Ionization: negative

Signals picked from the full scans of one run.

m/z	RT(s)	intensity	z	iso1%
457.944	106	1.7e1	-	-
970.171	106	2.9e1	1	72
807.937	106	1.5e1	-	-
477.968	107	1.1e1	-	-
152.899	107	2.1e1	-	-
632.181	108	6.1e0	-	-
188.056	108	2.4e1	-	-
635.191	108	1.2e1	-	-
666.076	108	5.1e0	-	-
613.133	109	1.8e1	-	-
102.057	109	1.0e1	-	-
651.087	109	7.1e0	-	-
427.156	109	3.2e1	-	-
927.289	110	4.3e1	-	-
111.010	110	4.1e0	-	-
620.047	111	1.6e1	-	-
566.055	111	5.1e0	-	-
116.929	111	1.6e1	-	-
113.027	111	7.8e0	-	-
506.920	111	5.1e0	-	-
161.991	112	1.6e1	-	-
120.997	112	1.5e1	-	-
262.011	112	1.1e1	-	-
352.014	112	2.5e1	-	-
861.216	112	6.1e0	-	-
341.094	113	2.7e1	-	-
565.052	113	2.3e1	-	-
767.968	113	4.1e0	-	-
667.073	113	3.7e1	-	-
481.073	113	1.1e1	-	-
151.886	113	5.1e0	-	-
762.039	114	3.0e1	-	-
309.123	114	2.1e1	-	-
651.109	114	1.8e1	-	-
134.864	114	7.1e0	-	-
614.141	114	4.7e1	-	-
631.171	114	4.0e1	-	-
650.109	114	1.6e1	-	-
498.067	114	6.1e0	-	-
117.021	115	3.3e1	-	-
163.040	115	7.5e0	-	-
736.990	115	6.1e0	-	-
1059.336	115	3.8e1	-	-
669.197	115	3.1e1	-	-
103.921	116	1.0e1	-	-
402.987	116	3.0e0	-	-
521.098	117	9.1e0	-	-
149.047	117	7.1e0	-	-
1242.388	117	8.6e0	-	-
130.088	118	2.9e1	-	-
1007.286	119	1.8e1	-	-
162.893	119	9.1e0	-	-
161.044	119	1.6e1	-	-
582.175	119	9.1e0	-	-
183.018	120	1.8e1	-	-
1241.405	120	1.0e1	-	-
178.978	120	7.1e0	-	-
134.864	120	5.1e0	-	-
115.921	121	5.1e0	-	-
1160.363	122	1.5e1	-	-
1313.889	122	1.4e1	-	-
206.984	122	7.9e0	-	-
360.023	123	4.1e1	-	-
565.057	123	1.5e1	-	-
488.225	123	5.1e0	-	-
133.052	123	2.7e1	-	-
173.870	123	3.0e0	-	-
1191.379	124	4.7e1	-	-
130.088	124	2.9e1	-	-
422.028	124	1.0e1	-	-
582.157	124	2.4e1	-	-
1385.371	124	7.1e0	-	-
582.169	125	2.7e1	-	-
390.101	125	1.2e1	-	-
668.198	125	6.1e0	-	-
229.031	125	8.1e0	-	-
1313.385	125	7.1e0	-	-
152.894	126	1.1e1	-	-
272.089	126	7.1e0	-	-
1079.332	127	1.0e1	-	-
738.080	127	4.1e0	-	-
620.024	127	1.0e1	-	-
1538.953	127	7.1e0	-	-
1385.941	127	6.1e0	-	-
520.085	128	4.5e1	1	30
102.949	128	1.5e1	-	-
565.057	129	1.3e1	-	-
210.954	129	7.6e0	-	-
1385.410	129	7.1e0	-	-
614.178	129	6.4e0	-	-
1620.006	129	3.0e0	-	-
392.017	129	1.7e1	-	-
777.243	130	2.0e1	-	-
612.142	130	1.7e1	-	-
779.273	130	1.2e1	-	-
119.035	130	9.1e0	-	-
174.965	130	3.0e0	-	-
162.897	131	7.1e0	-	-
103.921	132	7.1e0	-	-
145.928	132	6.1e0	-	-
521.189	133	3.1e1	-	-
403.002	133	1.9e1	-	-
141.017	133	1.3e1	-	-
101.025	133	1.3e1	-	-
259.085	133	9.1e0	-	-
479.047	133	3.2e1	-	-
113.027	133	1.0e1	-	-
453.943	133	7.1e0	-	-
147.069	134	1.7e1	-	-
161.049	134	3.0e1	-	-
404.039	134	2.5e1	-	-
682.085	134	1.7e1	-	-
634.070	135	4.4e1	-	-
578.154	135	3.7e1	-	-
135.048	135	1.9e1	-	-
618.115	135	8.1e0	-	-
134.863	135	7.8e0	-	-
179.053	135	5.1e0	-	-
568.145	135	3.0e1	-	-
379.082	135	2.2e1	-	-
666.087	135	7.1e0	-	-
1167.872	135	6.1e0	-	-
359.035	136	2.8e1	-	-
509.058	136	2.3e1	-	-
395.998	136	1.6e1	-	-
1320.392	136	5.1e0	-	-
476.949	136	4.1e0	-	-
305.071	137	9.1e0	-	-
767.083	138	2.9e1	-	-
115.923	138	4.1e0	-	-
274.995	138	2.0e1	-	-
152.898	138	1.6e1	-	-
620.020	139	8.2e0	-	-
562.111	140	1.7e1	-	-
565.042	140	1.4e1	-	-
611.155	141	4.4e1	-	-
444.014	141	5.5e0	-	-
348.089	142	2.2e1	-	-
115.921	142	4.1e0	-	-
643.134	143	1.7e1	-	-
612.155	143	1.2e1	-	-
102.953	143	1.0e1	-	-
183.013	143	1.3e1	-	-
225.064	144	3.9e1	-	-
150.034	144	1.3e1	-	-
146.887	144	4.1e0	-	-
180.066	145	4.3e1	-	-
509.064	146	3.1e1	-	-
147.044	146	2.6e1	-	-
161.046	148	3.8e1	-	-
101.026	148	2.6e1	-	-
183.015	148	2.0e1	-	-
360.020	148	1.6e1	-	-
402.999	148	2.0e1	-	-
113.022	148	1.9e1	-	-
386.012	149	7.1e0	-	-
363.176	149	6.1e0	-	-
611.144	151	3.7e1	-	-
102.951	151	2.1e1	-	-
565.062	151	1.3e1	-	-
229.023	151	5.1e0	-	-
449.108	151	2.7e1	-	-
178.984	151	4.1e0	-	-
103.920	152	1.0e1	-	-
161.050	152	2.6e1	-	-
387.006	153	2.4e1	-	-
620.013	154	9.7e0	-	-
147.045	154	4.8e1	-	-
122.024	154	2.1e1	-	-
338.093	155	3.2e1	-	-
713.020	155	4.1e0	-	-
458.945	155	1.7e1	-	-
226.880	155	1.2e1	-	-
805.814	155	3.0e0	-	-
378.988	156	1.1e1	-	-
493.029	156	1.1e1	-	-
611.148	158	2.5e1	-	-
162.979	158	9.1e0	-	-
117.928	158	5.1e0	-	-
372.054	159	8.1e0	-	-
103.918	159	7.1e0	-	-
118.989	159	5.8e0	-	-
229.026	159	4.1e0	-	-
225.088	160	1.4e1	-	-
133.049	161	1.1e1	-	-
102.955	161	1.2e1	-	-
692.205	162	1.3e1	-	-
173.871	162	6.1e0	-	-
146.085	163	2.3e1	-	-
145.931	164	9.1e0	-	-
152.903	164	9.1e0	-	-
183.020	165	2.7e1	-	-
1049.288	165	2.4e1	-	-
279.958	166	4.8e1	-	-
477.050	166	1.8e1	-	-
563.163	166	1.4e1	-	-
555.182	166	5.1e0	-	-
332.944	167	4.1e0	-	-
134.988	168	1.0e1	-	-
146.941	168	9.1e0	-	-
339.126	168	1.8e1	-	-
103.923	168	1.1e1	-	-
115.921	168	4.8e0	-	-
632.054	168	3.0e0	-	-
593.152	169	1.1e1	-	-
148.911	169	3.0e0	-	-
359.013	170	4.3e1	-	-
360.021	170	3.8e1	-	-
375.052	170	2.7e1	-	-
402.002	170	1.3e1	-	-
133.052	170	3.0e0	-	-
359.098	172	3.5e1	-	-
536.029	172	5.1e0	-	-
118.993	173	6.1e0	-	-
547.158	175	4.1e1	-	-
600.088	175	3.7e1	-	-
103.919	175	1.0e1	-	-
223.064	176	4.4e1	-	-
121.031	176	1.6e1	-	-
160.893	177	4.1e0	-	-
781.120	178	2.5e1	-	-
568.100	178	1.4e1	-	-
173.876	178	6.8e0	-	-
358.026	179	4.7e1	-	-
432.001	180	4.7e1	-	-
117.936	180	5.1e0	-	-
303.016	180	2.5e1	-	-
457.148	180	1.7e1	-	-
611.142	180	1.6e1	-	-
183.014	180	1.4e1	-	-
611.166	181	1.7e1	-	-
406.043	181	3.0e0	-	-
593.165	182	5.1e0	-	-
209.014	182	5.2e0	-	-
645.124	182	3.0e0	-	-
156.889	183	4.1e0	-	-
102.952	184	1.9e1	-	-
223.068	184	1.4e1	-	-
116.928	184	2.3e1	-	-
371.097	185	4.2e1	-	-
479.110	185	5.1e0	-	-
183.019	185	1.5e1	-	-
325.100	185	4.1e0	-	-
218.871	186	6.1e0	-	-
391.144	187	1.2e1	-	-
159.895	187	6.1e0	-	-
295.085	187	6.1e0	-	-
420.055	188	4.8e1	-	-
385.120	188	2.2e1	-	-
121.029	188	8.1e0	-	-
100.933	188	5.1e0	-	-
390.135	188	3.4e1	-	-
145.926	189	6.1e0	-	-
422.053	190	4.8e1	-	-
103.916	190	7.6e0	-	-
173.873	190	7.1e0	-	-
119.033	191	5.1e0	-	-
108.022	193	4.2e1	-	-
340.997	193	2.0e1	-	-
337.981	193	1.6e1	-	-
165.017	193	1.0e1	-	-
373.096	193	4.2e1	-	-
655.129	193	1.4e1	-	-
628.074	193	7.1e0	-	-
179.037	194	3.5e1	-	-
163.039	194	3.4e1	-	-
225.046	194	1.7e1	-	-
121.027	194	1.0e1	-	-
194.025	194	1.0e1	-	-
142.947	194	4.1e0	-	-
183.021	196	1.7e1	-	-
102.949	197	1.8e1	-	-
457.051	197	2.0e1	-	-
390.074	197	1.7e1	-	-
611.154	197	1.5e1	-	-
134.867	197	4.1e0	-	-
766.138	198	4.1e1	-	-
713.228	198	3.8e1	-	-
598.074	198	8.1e0	-	-
116.930	199	2.7e1	-	-
811.216	199	2.4e1	-	-
306.074	199	8.1e0	-	-
137.010	199	4.6e1	-	-
206.975	200	1.2e1	-	-
134.988	200	7.3e0	-	-
117.932	200	6.0e0	-	-
451.120	200	1.9e1	-	-
103.919	201	8.1e0	-	-
194.025	201	4.4e1	-	-
132.870	202	4.1e0	-	-
1137.120	203	4.1e1	-	-
358.033	203	2.4e1	-	-
1389.232	204	3.9e1	-	-
1410.260	204	1.4e1	-	-
1436.268	204	1.3e1	-	-
210.902	204	1.2e1	-	-
934.078	204	3.5e1	-	-
813.141	204	3.2e1	-	-
205.046	204	2.9e1	-	-
446.101	204	2.8e1	-	-
703.070	204	2.5e1	-	-
893.106	204	2.0e1	-	-
597.942	205	4.3e1	-	-
465.061	205	2.7e1	-	-
195.037	205	1.6e1	-	-
464.057	205	3.5e1	-	-
325.101	205	3.5e1	-	-
548.977	205	1.6e1	-	-
517.989	206	3.3e1	-	-
541.982	206	2.7e1	-	-
332.013	206	1.1e1	-	-
484.035	207	2.8e1	-	-
784.167	208	4.1e1	-	-
547.165	209	2.1e1	-	-
521.982	209	4.1e0	-	-
371.118	210	1.6e1	-	-
251.096	210	1.5e1	-	-
161.045	210	1.1e1	-	-
450.045	211	2.0e1	-	-
547.997	211	6.1e0	-	-
137.012	212	4.7e1	-	-
636.160	212	3.7e1	-	-
178.982	212	8.8e0	-	-
218.866	212	5.1e0	-	-
785.166	212	1.1e1	-	-
375.148	212	7.7e0	-	-
162.899	212	6.1e0	-	-
1217.936	212	4.1e0	-	-
1216.907	213	1.3e1	-	-
293.119	214	4.4e1	-	-
464.061	214	1.6e1	-	-
207.037	214	5.1e0	-	-
680.214	214	3.2e1	-	-
829.213	214	6.1e0	-	-
682.226	214	6.1e0	-	-
344.856	214	5.1e0	-	-
205.050	215	1.0e1	-	-
306.071	215	6.1e0	-	-
135.047	215	2.1e1	-	-
797.289	216	5.1e0	-	-
337.108	216	3.7e1	-	-
491.142	217	2.1e1	-	-
145.928	218	9.1e0	-	-
102.951	218	1.9e1	-	-
146.937	218	1.3e1	-	-
118.997	218	6.1e0	-	-
1134.300	219	1.2e1	-	-
1153.297	219	2.3e1	-	-
885.275	220	1.9e1	-	-
293.128	220	1.4e1	-	-
103.923	220	1.3e1	-	-
117.933	220	5.0e0	-	-
209.049	220	3.8e1	-	-
736.173	221	1.8e1	-	-
540.031	221	2.8e1	-	-
205.053	221	1.5e1	-	-
177.024	221	3.0e0	-	-
530.044	222	3.1e1	-	-
232.042	222	1.4e1	-	-
784.171	222	2.3e1	-	-
183.016	222	2.0e1	-	-
237.080	222	1.2e1	-	-
145.934	222	7.1e0	-	-
664.060	222	4.1e0	-	-
494.089	223	1.7e1	-	-
473.617	223	6.1e0	-	-
355.116	223	2.5e1	-	-
190.052	223	1.6e1	-	-
743.248	223	1.2e1	-	-
100.932	223	9.1e0	-	-
464.104	224	1.3e1	-	-
554.033	224	4.7e1	-	-
178.982	224	6.1e0	-	-
346.051	225	3.0e1	-	-
1087.317	225	1.4e1	-	-
161.047	225	3.7e1	-	-
785.174	225	2.0e1	-	-
255.108	225	1.1e1	-	-
565.190	226	8.1e0	-	-
359.011	226	4.3e1	-	-
355.110	226	3.2e1	-	-
461.062	226	1.3e1	-	-
251.096	226	7.1e0	-	-
113.026	227	1.8e1	-	-
369.084	228	1.3e1	-	-
509.983	229	4.1e1	-	-
486.050	230	2.5e1	-	-
397.180	230	1.8e1	-	-
896.141	230	1.6e1	-	-
608.176	230	4.4e1	-	-
453.105	230	4.3e1	-	-
423.098	230	3.6e1	-	-
609.170	230	3.0e1	-	-
863.126	230	2.2e1	-	-
804.243	230	2.1e1	-	-
384.101	230	1.7e1	-	-
326.097	231	4.2e1	-	-
784.150	231	2.0e1	-	-
632.966	231	6.1e0	-	-
647.978	232	1.1e1	-	-
